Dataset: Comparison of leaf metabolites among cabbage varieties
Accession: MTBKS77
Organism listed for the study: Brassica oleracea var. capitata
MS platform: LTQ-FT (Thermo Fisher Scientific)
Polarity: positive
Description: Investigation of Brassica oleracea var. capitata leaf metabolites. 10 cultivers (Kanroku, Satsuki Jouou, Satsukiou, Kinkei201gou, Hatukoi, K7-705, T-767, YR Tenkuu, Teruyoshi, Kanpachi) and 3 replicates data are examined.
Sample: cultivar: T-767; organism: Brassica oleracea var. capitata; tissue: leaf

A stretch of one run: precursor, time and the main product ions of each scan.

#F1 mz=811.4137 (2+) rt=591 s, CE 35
308.2190 (37), 665.8510 (65), 666.4964 (93), 671.4704 (36), 680.1272 (555), 680.9827 (99), 722.7355 (102), 727.6137 (54), 736.6470 (999), 737.5297 (246), 788.1364 (219), 788.8986 (63), 793.2892 (63), 794.0411 (54), 801.7545 (44), 1065.4828 (66), 1066.5632 (45), 1164.5186 (145), 1165.5999 (140), 1166.6335 (40), 1221.6307 (72), 1222.6462 (52)

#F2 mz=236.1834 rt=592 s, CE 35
151.1153 (64), 159.1059 (51), 166.1923 (999), 179.0963 (33), 218.1287 (38), 221.0724 (51)

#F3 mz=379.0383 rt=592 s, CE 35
309.9365 (303), 310.9654 (999)

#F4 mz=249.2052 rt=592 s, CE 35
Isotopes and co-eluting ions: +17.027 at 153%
101.0244 (49), 114.9881 (291), 117.1221 (119), 173.0759 (999), 175.0214 (96), 193.1344 (33), 230.9624 (81)

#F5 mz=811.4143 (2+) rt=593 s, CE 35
666.2043 (140), 679.8105 (160), 680.4676 (432), 722.7543 (113), 723.4473 (36), 727.7090 (48), 728.3618 (33), 736.6780 (999), 737.5726 (297), 788.1780 (179), 789.0488 (100), 793.4712 (76), 801.7299 (38), 995.4199 (44), 1065.4678 (56), 1066.5853 (66), 1164.5110 (122), 1165.5416 (130), 1166.5312 (51), 1221.5789 (68), 1222.5894 (81)

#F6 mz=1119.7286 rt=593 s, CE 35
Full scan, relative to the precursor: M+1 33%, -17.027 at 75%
473.3354 (155), 1061.7727 (999)

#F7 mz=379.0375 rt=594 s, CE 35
310.0679 (442), 310.9555 (999)

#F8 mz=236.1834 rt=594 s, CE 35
151.0051 (77), 166.2156 (999), 180.1968 (78), 218.1644 (62), 221.1568 (49)

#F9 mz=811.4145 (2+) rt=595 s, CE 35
666.1594 (125), 679.8708 (230), 680.5035 (351), 722.7136 (107), 723.4207 (35), 727.7886 (39), 736.6682 (999), 737.4350 (235), 788.2076 (194), 789.1456 (54), 793.1194 (68), 793.8252 (55), 801.7556 (38), 994.4758 (37), 1065.4463 (71), 1066.4800 (53), 1164.5238 (107), 1165.5455 (134), 1166.5557 (45), 1221.6301 (62), 1222.5476 (50)

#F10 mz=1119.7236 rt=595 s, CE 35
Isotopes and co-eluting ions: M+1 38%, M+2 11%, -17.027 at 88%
1006.2101 (999), 1008.5938 (314)

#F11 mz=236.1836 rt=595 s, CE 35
87.1133 (999), 166.1090 (296)

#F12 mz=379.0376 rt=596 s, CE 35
310.0852 (449), 311.0448 (999)

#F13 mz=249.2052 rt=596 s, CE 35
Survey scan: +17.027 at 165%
101.0700 (63), 117.1469 (119), 173.0679 (999), 175.1540 (62), 193.1292 (34), 231.0109 (90)

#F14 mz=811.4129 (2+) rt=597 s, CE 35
665.8189 (79), 666.4854 (94), 671.6819 (31), 680.1215 (450), 680.9490 (98), 722.6492 (116), 728.2972 (45), 736.6198 (999), 737.4650 (206), 788.1442 (175), 789.0294 (69), 793.3464 (47), 794.0634 (59), 801.7240 (47), 1065.4299 (74), 1066.4387 (53), 1164.5205 (141), 1165.5714 (112), 1166.5787 (35), 1221.5499 (52), 1222.6508 (52)

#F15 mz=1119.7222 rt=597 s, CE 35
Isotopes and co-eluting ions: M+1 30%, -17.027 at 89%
1005.8904 (999)

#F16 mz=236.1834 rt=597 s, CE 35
151.1430 (85), 159.1013 (80), 166.1481 (999), 179.1270 (31), 180.1837 (40), 218.1330 (85), 221.0814 (63)

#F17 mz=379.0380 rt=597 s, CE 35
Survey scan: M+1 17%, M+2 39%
309.9642 (316), 310.9589 (999)

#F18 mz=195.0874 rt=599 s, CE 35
133.1041 (47), 138.0908 (999), 177.1117 (40)

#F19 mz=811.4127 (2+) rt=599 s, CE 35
666.2528 (132), 666.9954 (43), 679.9260 (246), 680.5356 (345), 681.4301 (36), 722.3441 (42), 723.0703 (144), 728.0202 (52), 736.7174 (999), 737.4794 (345), 788.2784 (205), 789.0259 (49), 793.3773 (74), 794.2472 (64), 801.9804 (46), 995.5554 (40), 1065.4442 (50), 1066.5006 (93), 1164.6836 (127), 1165.6230 (150), 1166.6074 (67), 1222.5361 (74)

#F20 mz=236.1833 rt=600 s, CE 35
151.1480 (112), 159.1350 (130), 166.1548 (999), 180.2236 (56)

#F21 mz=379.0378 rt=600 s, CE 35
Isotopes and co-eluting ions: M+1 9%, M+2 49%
309.9886 (298), 310.9961 (999)

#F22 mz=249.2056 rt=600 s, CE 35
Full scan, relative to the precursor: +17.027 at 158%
100.9462 (54), 115.0574 (297), 117.0800 (97), 132.9276 (50), 159.1287 (43), 173.1430 (999), 175.0165 (85), 189.1605 (60), 193.1771 (73), 203.0807 (67), 204.8476 (42), 219.9142 (42), 220.8943 (64), 231.1672 (232)

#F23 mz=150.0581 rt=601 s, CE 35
104.0708 (341), 133.0763 (999)

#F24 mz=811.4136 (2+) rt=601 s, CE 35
665.7492 (32), 666.3525 (82), 680.1904 (469), 680.9720 (126), 722.8872 (171), 728.0569 (67), 736.8060 (999), 737.5734 (253), 788.2592 (123), 788.9958 (96), 793.5241 (75), 994.3987 (32), 1065.5123 (47), 1066.5879 (58), 1164.5789 (77), 1165.5634 (125), 1166.6843 (44), 1221.6957 (42), 1222.5922 (64), 1223.6426 (36)

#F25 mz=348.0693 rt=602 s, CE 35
119.0684 (43), 136.0768 (999)

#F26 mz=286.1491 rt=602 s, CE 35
123.1501 (190), 147.0602 (143), 150.1259 (508), 151.1551 (203), 154.9989 (130), 175.0887 (151), 182.2208 (102), 197.2475 (172), 198.0586 (135), 214.2056 (103), 222.1253 (137), 225.0778 (147), 226.2577 (180), 240.1532 (136), 241.2066 (176), 242.1305 (118), 243.1842 (149), 244.2087 (118), 252.2814 (284), 268.1465 (905), 269.1874 (999), 270.9421 (151)

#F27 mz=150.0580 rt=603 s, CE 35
104.0915 (304), 133.0566 (999)

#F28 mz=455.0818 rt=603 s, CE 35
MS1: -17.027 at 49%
211.9112 (48), 222.8915 (65), 245.1087 (327), 251.2687 (99), 252.1488 (71), 287.8975 (60), 321.2659 (220), 326.3712 (279), 329.7675 (57), 331.1508 (91), 332.3865 (79), 333.8928 (557), 358.2407 (201), 360.1277 (45), 363.1447 (49), 378.9996 (137), 409.3839 (57), 414.2527 (157), 425.0297 (62), 437.1988 (568), 437.8643 (999), 446.4393 (92)

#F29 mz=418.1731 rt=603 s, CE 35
133.0781 (104), 150.1533 (999), 151.9626 (33), 268.8247 (35), 289.0635 (34), 327.8773 (32), 343.2242 (44), 358.3472 (33), 372.0291 (62), 381.9472 (31), 400.0957 (206), 401.1537 (34)

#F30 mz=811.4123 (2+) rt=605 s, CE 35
666.1016 (105), 679.8024 (242), 680.4702 (342), 722.3458 (74), 723.1089 (109), 727.7050 (44), 736.6048 (999), 737.4969 (204), 788.1769 (192), 789.0569 (46), 793.6045 (79), 801.7360 (65), 994.3945 (39), 1065.4685 (59), 1066.5303 (59), 1164.5952 (164), 1165.5378 (111), 1166.5391 (39), 1221.6313 (66), 1222.5869 (49)

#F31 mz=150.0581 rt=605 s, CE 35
104.1223 (332), 133.0441 (999)

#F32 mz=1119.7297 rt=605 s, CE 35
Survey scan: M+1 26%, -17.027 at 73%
683.4452 (348), 916.4794 (999)

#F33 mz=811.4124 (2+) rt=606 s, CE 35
666.1520 (105), 680.1795 (492), 680.8907 (107), 722.7233 (134), 727.7523 (38), 736.6793 (999), 737.4872 (230), 788.2366 (165), 788.9048 (82), 793.1932 (57), 794.0708 (64), 801.6959 (37), 994.4004 (36), 995.4977 (34), 1065.5780 (63), 1066.4858 (59), 1164.4979 (103), 1165.5887 (168), 1166.6147 (47), 1221.6066 (40), 1222.5459 (78), 1223.5623 (36)

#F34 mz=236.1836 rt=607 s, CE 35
151.0177 (60), 154.1340 (35), 159.1353 (75), 166.1710 (999), 180.0748 (39), 190.0650 (42), 217.9793 (90), 218.9158 (57)

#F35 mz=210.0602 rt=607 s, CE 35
175.0439 (53), 192.8949 (999)

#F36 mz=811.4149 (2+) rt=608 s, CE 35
666.2273 (153), 667.0880 (38), 680.1645 (521), 681.0267 (101), 722.4057 (39), 723.0224 (110), 728.1152 (46), 736.7626 (999), 737.3775 (261), 738.0327 (46), 788.4671 (209), 793.3708 (86), 794.0808 (66), 801.9404 (52), 1065.4753 (35), 1066.5499 (67), 1164.5693 (92), 1165.5184 (137), 1166.6221 (50), 1221.7893 (49), 1222.5790 (66), 1223.6460 (32)

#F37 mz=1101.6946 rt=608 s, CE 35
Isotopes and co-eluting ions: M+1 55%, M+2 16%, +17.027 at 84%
339.2231 (44), 485.3258 (164), 486.3092 (71), 504.2909 (41), 514.2507 (32), 607.3899 (93), 632.3057 (34), 647.2893 (267), 665.2500 (999), 745.3307 (34), 834.3485 (32), 891.4108 (71), 892.4351 (57), 970.5056 (60), 988.6074 (42), 1043.3988 (192), 1073.5133 (32), 1083.6481 (310)

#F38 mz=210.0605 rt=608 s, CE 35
175.0112 (56), 192.9034 (999)

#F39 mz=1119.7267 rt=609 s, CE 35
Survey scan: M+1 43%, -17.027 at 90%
924.5385 (999)

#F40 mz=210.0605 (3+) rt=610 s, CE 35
174.9829 (53), 192.9342 (999)

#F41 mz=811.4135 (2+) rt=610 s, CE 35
665.8726 (83), 666.4770 (133), 679.8373 (199), 680.5204 (491), 681.4562 (31), 722.3580 (37), 723.0694 (134), 727.7589 (46), 736.6761 (999), 737.4837 (276), 788.1818 (194), 788.9139 (38), 793.5433 (110), 801.7847 (60), 995.4644 (54), 1065.4183 (60), 1066.5276 (75), 1164.5239 (118), 1165.5900 (188), 1166.6057 (47), 1221.7705 (49), 1222.6902 (39)

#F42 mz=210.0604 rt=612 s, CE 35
175.0170 (56), 192.8612 (999)

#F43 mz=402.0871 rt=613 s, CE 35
238.0483 (196), 242.0608 (458), 249.0027 (65), 287.0309 (196), 312.1620 (486), 313.9652 (130), 339.7057 (72), 340.3929 (275), 364.8190 (699), 383.7271 (999), 384.4364 (51), 385.2771 (203), 387.0150 (445)

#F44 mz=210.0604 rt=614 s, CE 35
175.0776 (59), 192.9322 (999)

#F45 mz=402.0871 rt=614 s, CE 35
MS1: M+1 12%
164.0445 (139), 237.2729 (92), 252.1477 (43), 279.1633 (186), 281.0599 (160), 296.0303 (290), 324.1303 (37), 332.1683 (200), 340.0094 (108), 343.8506 (80), 357.8287 (103), 366.8232 (264), 372.1185 (43), 383.8178 (999), 385.9018 (270)

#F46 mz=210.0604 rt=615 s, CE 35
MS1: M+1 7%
175.0389 (50), 192.9261 (999)

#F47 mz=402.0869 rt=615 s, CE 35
194.9646 (135), 215.9771 (135), 233.0614 (779), 249.0707 (302), 285.9296 (395), 288.0782 (999), 313.9594 (155), 315.1428 (250), 320.2096 (197), 326.1065 (386), 328.9198 (400), 340.0768 (400), 358.0460 (479), 366.0030 (245), 386.8285 (639)

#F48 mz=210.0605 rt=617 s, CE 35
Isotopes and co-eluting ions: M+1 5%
175.0409 (63), 192.8789 (999)

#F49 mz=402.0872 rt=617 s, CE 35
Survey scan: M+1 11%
191.8989 (128), 238.0251 (262), 248.9855 (154), 296.0810 (67), 314.0945 (999), 356.1588 (408), 383.9730 (875), 386.0074 (554), 387.1378 (181)

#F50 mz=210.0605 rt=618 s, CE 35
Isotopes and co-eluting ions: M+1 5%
174.9109 (64), 193.0100 (999)

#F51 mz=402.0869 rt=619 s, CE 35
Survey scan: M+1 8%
273.1191 (304), 281.1453 (773), 286.2253 (609), 295.8426 (754), 298.1617 (516), 329.3102 (188), 340.0978 (831), 356.1695 (805), 366.0450 (765), 373.1494 (861), 379.1247 (660), 386.1526 (999), 387.4366 (865)

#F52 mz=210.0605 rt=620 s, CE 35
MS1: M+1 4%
174.9814 (69), 192.8997 (999)

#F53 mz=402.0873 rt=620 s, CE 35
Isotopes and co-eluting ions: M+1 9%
157.0786 (240), 210.0642 (74), 269.0345 (99), 303.9539 (119), 327.0983 (260), 333.6671 (181), 339.0808 (251), 357.9215 (55), 383.9640 (999), 386.0340 (357), 387.1263 (173), 387.9455 (772)

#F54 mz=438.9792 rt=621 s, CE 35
304.9778 (37), 333.0000 (79), 376.9716 (49), 394.9158 (235), 402.9475 (111), 420.9467 (999)

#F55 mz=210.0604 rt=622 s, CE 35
174.9784 (63), 192.9355 (999)

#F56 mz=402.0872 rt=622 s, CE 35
233.2812 (87), 251.0246 (231), 256.0364 (102), 270.2825 (110), 288.1026 (216), 295.8940 (34), 314.1377 (579), 340.1440 (999), 356.2927 (448), 357.3320 (57), 366.2686 (309), 372.2053 (53), 383.2719 (231), 383.9041 (321), 385.0828 (67)

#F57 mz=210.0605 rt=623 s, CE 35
175.0723 (60), 192.9164 (999)

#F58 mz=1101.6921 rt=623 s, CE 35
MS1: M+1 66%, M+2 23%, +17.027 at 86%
339.2451 (80), 485.2914 (189), 486.3183 (63), 504.3680 (39), 536.1929 (35), 598.3468 (36), 607.3839 (103), 632.2888 (30), 647.2427 (275), 665.2906 (999), 745.3077 (51), 834.2798 (36), 891.6160 (120), 892.4131 (53), 970.4532 (53), 988.5127 (34), 1043.4047 (164), 1073.5822 (34), 1083.6027 (300)

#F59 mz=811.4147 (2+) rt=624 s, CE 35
666.1497 (159), 666.9123 (39), 679.7808 (198), 680.4755 (428), 722.5306 (72), 723.1387 (87), 727.9182 (57), 728.7579 (34), 736.6782 (999), 737.4613 (232), 788.1934 (170), 788.9838 (80), 793.6290 (84), 801.8049 (41), 1065.4448 (68), 1066.4125 (62), 1164.5764 (127), 1165.5935 (157), 1166.5950 (49), 1221.7280 (52), 1222.6342 (54)

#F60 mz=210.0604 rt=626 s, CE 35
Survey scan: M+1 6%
174.9191 (53), 192.8633 (999)
